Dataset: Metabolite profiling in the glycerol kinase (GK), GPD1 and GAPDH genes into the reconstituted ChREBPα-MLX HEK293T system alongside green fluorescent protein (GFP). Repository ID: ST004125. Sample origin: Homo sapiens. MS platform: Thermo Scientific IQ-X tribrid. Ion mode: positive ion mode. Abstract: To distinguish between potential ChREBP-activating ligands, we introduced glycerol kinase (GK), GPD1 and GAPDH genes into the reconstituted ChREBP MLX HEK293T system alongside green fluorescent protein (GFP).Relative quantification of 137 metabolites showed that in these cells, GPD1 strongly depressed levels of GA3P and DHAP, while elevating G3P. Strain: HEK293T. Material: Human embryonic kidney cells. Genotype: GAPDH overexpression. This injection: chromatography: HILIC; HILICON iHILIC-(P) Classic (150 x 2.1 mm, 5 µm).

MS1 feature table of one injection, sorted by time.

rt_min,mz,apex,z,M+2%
7.86,229.097,1.1e5,-,-
7.86,234.078,9.7e4,-,-
7.86,220.082,9.5e4,-,-
7.86,369.225,9.2e4,-,-
7.86,112.087,9.0e4,-,-
7.86,74.024,8.8e4,-,-
7.86,170.081,8.4e4,-,-
7.86,167.082,8.3e4,-,-
7.86,115.050,7.6e4,-,-
7.86,256.058,7.5e4,-,-
7.86,148.072,7.5e4,-,-
7.86,469.071,7.3e4,-,-
7.86,160.133,7.1e4,-,-
7.86,97.040,6.5e4,-,-
7.86,200.184,6.3e4,-,-
7.86,290.241,6.0e4,-,-
7.86,166.098,6.0e4,-,-
7.86,124.052,5.9e4,-,-
7.86,288.120,5.9e4,-,-
7.86,116.073,5.7e4,-,-
7.86,127.087,5.6e4,-,-
7.86,79.042,4.9e4,-,-
7.88,361.101,5.4e5,-,-
7.88,104.066,4.9e5,-,-
7.88,275.053,4.8e5,-,-
7.88,194.085,4.4e5,-,-
7.88,110.071,3.8e5,-,-
7.88,104.076,3.6e5,-,-
7.88,105.068,3.4e5,-,-
7.88,950.711,3.4e5,3,-
7.88,377.204,3.3e5,-,-
7.88,950.823,3.1e5,-,-
7.88,315.159,3.0e5,-,-
7.88,387.154,2.6e5,-,-
7.88,329.194,1.9e5,-,-
7.88,951.157,1.8e5,-,-
7.88,115.123,1.7e5,-,-
7.88,298.097,1.6e5,-,-
7.88,98.060,1.6e5,-,-
7.88,95.060,1.3e5,-,-
